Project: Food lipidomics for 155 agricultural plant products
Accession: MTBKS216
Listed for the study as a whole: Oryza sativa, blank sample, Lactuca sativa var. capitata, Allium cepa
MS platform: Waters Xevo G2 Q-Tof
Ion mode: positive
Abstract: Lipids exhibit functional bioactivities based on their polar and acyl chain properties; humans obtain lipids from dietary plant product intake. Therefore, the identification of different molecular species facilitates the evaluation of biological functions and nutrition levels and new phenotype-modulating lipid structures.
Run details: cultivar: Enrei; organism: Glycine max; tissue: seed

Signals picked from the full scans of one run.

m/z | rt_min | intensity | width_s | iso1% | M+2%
211.172 | 0.05 | 1.1e3 | 3 | - | -
271.190 | 0.05 | 1.0e3 | 2 | - | -
272.148 | 0.05 | 6.4e2 | 2 | - | -
194.120 | 0.05 | 7.5e2 | 2 | - | -
187.099 | 0.06 | 6.4e2 | 2 | - | -
190.958 | 0.07 | 1.3e3 | 2 | - | -
229.141 | 0.07 | 1.0e3 | 2 | - | -
267.145 | 0.07 | 6.8e2 | 2 | - | -
258.115 | 0.07 | 5.9e2 | 2 | - | -
253.143 | 0.08 | 1.0e3 | 5 | - | -
262.171 | 0.08 | 6.6e2 | 2 | - | -
193.122 | 0.08 | 8.3e2 | 3 | - | -
217.111 | 0.08 | 6.8e2 | 2 | - | -
237.111 | 0.09 | 7.1e2 | 2 | - | -
251.185 | 0.09 | 7.8e2 | 4 | - | -
285.168 | 0.10 | 6.4e2 | 3 | - | -
304.179 | 0.10 | 8.9e2 | 3 | - | -
245.141 | 0.10 | 8.3e2 | 5 | - | -
171.096 | 0.10 | 7.5e2 | 1 | - | -
311.181 | 0.10 | 7.1e2 | 4 | - | -
139.077 | 0.10 | 6.7e2 | 4 | - | -
239.129 | 0.10 | 8.2e2 | 5 | - | -
165.088 | 0.10 | 6.9e2 | 2 | - | -
269.138 | 0.11 | 8.3e2 | 4 | - | -
151.114 | 0.11 | 8.0e2 | 2 | - | -
276.144 | 0.11 | 6.0e2 | 5 | - | -
229.138 | 0.11 | 1.2e3 | 3 | - | -
391.283 | 0.11 | 6.2e2 | 2 | - | -
221.121 | 0.11 | 6.0e2 | 2 | - | -
283.144 | 0.11 | 5.6e2 | 1 | - | -
269.173 | 0.12 | 7.0e2 | 3 | - | -
258.114 | 0.12 | 6.3e2 | 2 | - | -
243.162 | 0.12 | 5.6e2 | 3 | - | -
274.167 | 0.12 | 1.1e3 | 2 | - | -
223.131 | 0.12 | 5.7e2 | 2 | - | -
195.133 | 0.13 | 1.2e3 | 2 | - | -
209.119 | 0.13 | 9.4e2 | 7 | - | -
185.081 | 0.13 | 7.5e2 | 7 | - | -
300.169 | 0.14 | 6.0e2 | 2 | - | -
165.095 | 0.14 | 5.6e2 | 4 | - | -
391.279 | 0.14 | 9.0e2 | 2 | - | -
318.188 | 0.14 | 8.3e2 | 4 | - | -
225.151 | 0.14 | 6.3e2 | 4 | - | -
269.165 | 0.15 | 5.8e2 | 5 | - | -
262.167 | 0.15 | 1.1e3 | 8 | - | -
260.151 | 0.15 | 1.1e3 | 11 | - | -
255.197 | 0.15 | 6.4e2 | 3 | - | -
271.154 | 0.16 | 8.6e2 | 2 | - | -
243.114 | 0.16 | 8.4e2 | 2 | - | -
179.111 | 0.16 | 6.5e2 | 2 | - | -
139.079 | 0.16 | 9.6e2 | 1 | - | -
234.135 | 0.16 | 9.1e2 | 2 | - | -
223.136 | 0.16 | 6.5e2 | 2 | - | -
155.104 | 0.17 | 1.2e3 | 3 | - | -
271.158 | 0.17 | 8.9e2 | 3 | - | -
255.123 | 0.17 | 7.8e2 | 4 | - | -
239.164 | 0.17 | 6.5e2 | 3 | - | -
195.123 | 0.17 | 6.4e2 | 4 | - | -
257.138 | 0.17 | 6.0e2 | 3 | - | -
228.198 | 0.17 | 1.5e3 | 12 | - | -
188.958 | 0.17 | 1.3e3 | 7 | - | -
201.115 | 0.17 | 9.4e2 | 7 | - | -
218.142 | 0.17 | 6.8e2 | 3 | - | -
269.143 | 0.17 | 5.8e2 | 2 | - | -
255.195 | 0.17 | 7.1e2 | 3 | - | -
251.186 | 0.17 | 6.4e2 | 3 | - | -
265.145 | 0.17 | 5.8e2 | 3 | - | -
253.143 | 0.18 | 1.1e3 | 4 | - | -
288.180 | 0.18 | 1.0e3 | 13 | - | -
151.106 | 0.18 | 7.3e2 | 2 | - | -
251.127 | 0.18 | 6.4e2 | 6 | - | -
199.092 | 0.18 | 5.7e2 | 2 | - | -
293.171 | 0.18 | 7.0e2 | 3 | - | -
190.958 | 0.19 | 1.6e3 | 6 | - | -
229.144 | 0.19 | 1.3e3 | 3 | - | -
225.119 | 0.19 | 9.3e2 | 3 | - | -
182.189 | 0.19 | 5.9e2 | 2 | - | -
293.185 | 0.19 | 5.9e2 | 2 | - | -
213.150 | 0.20 | 9.9e2 | 15 | - | -
316.175 | 0.20 | 6.5e2 | 6 | - | -
297.244 | 0.20 | 5.7e2 | 3 | - | -
170.127 | 0.20 | 1.6e3 | 2 | - | -
300.179 | 0.20 | 1.1e3 | 3 | - | -
195.137 | 0.20 | 8.9e2 | 4 | - | -
271.153 | 0.20 | 8.4e2 | 3 | - | -
267.120 | 0.20 | 6.6e2 | 4 | - | -
181.094 | 0.20 | 6.2e2 | 3 | - | -
246.169 | 0.20 | 8.7e2 | 5 | - | -
211.090 | 0.20 | 7.0e2 | 6 | - | -
318.192 | 0.20 | 6.5e2 | 2 | - | -
227.202 | 0.21 | 7.5e2 | 2 | - | -
223.132 | 0.21 | 6.1e2 | 5 | - | -
283.156 | 0.22 | 7.5e2 | 1 | - | -
225.113 | 0.22 | 8.3e2 | 7 | - | -
199.091 | 0.24 | 7.1e2 | 5 | - | -
140.069 | 0.25 | 1.9e3 | 4 | - | -
360.150 | 0.25 | 1.9e3 | 5 | - | -
309.112 | 0.25 | 1.7e3 | 5 | - | -
339.122 | 0.25 | 1.2e3 | 4 | - | -
343.115 | 0.25 | 1.1e3 | 4 | - | -
